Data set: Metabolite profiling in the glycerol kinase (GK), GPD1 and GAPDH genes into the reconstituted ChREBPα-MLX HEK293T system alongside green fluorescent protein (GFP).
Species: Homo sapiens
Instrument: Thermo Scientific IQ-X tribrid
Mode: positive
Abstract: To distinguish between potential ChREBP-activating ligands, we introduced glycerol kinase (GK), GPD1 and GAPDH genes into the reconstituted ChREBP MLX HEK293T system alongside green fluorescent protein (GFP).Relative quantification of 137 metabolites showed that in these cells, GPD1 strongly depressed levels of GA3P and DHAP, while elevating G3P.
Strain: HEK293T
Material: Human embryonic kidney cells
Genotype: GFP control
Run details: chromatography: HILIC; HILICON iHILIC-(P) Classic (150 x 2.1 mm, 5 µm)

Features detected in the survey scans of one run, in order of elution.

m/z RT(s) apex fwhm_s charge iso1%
131.118 402 4.0e4 21 - -
116.076 403 1.5e5 8 - -
234.145 403 1.3e5 9 - -
218.139 403 1.2e5 17 - -
323.065 403 1.0e5 8 - -
165.058 403 8.6e4 6 - -
239.106 403 8.6e4 12 - -
493.197 403 6.6e4 8 - -
101.071 403 5.1e4 18 - -
293.064 405 4.3e5 11 - -
413.180 405 1.6e5 9 - -
255.108 405 1.1e5 9 - -
586.312 405 1.1e5 6 - -
233.150 405 1.0e5 6 - -
93.805 405 9.5e4 9 - -
93.807 405 7.6e4 9 - -
313.097 405 4.3e4 14 - -
106.050 405 4.2e4 9 - -
178.108 405 4.1e4 6 - -
277.090 406 2.9e5 8 - -
397.257 406 2.7e5 12 1 16
397.207 406 2.2e5 8 - -
130.086 406 2.2e5 9 - -
163.072 406 1.7e5 8 - -
131.045 406 1.7e5 6 - -
145.061 406 7.6e4 6 - -
141.066 406 7.5e4 26 - -
365.175 406 7.4e4 9 - -
429.157 406 6.6e4 6 - -
298.115 406 5.7e4 9 - -
142.087 406 5.7e4 18 - -
123.079 406 4.9e4 17 - -
232.155 406 4.2e4 36 - -
194.048 406 4.1e4 9 - -
210.089 406 3.5e4 8 - -
213.064 408 4.4e5 8 - -
197.090 408 3.8e5 6 - -
250.082 408 3.0e5 9 - -
112.076 408 2.3e5 9 - -
143.082 408 2.1e5 9 - -
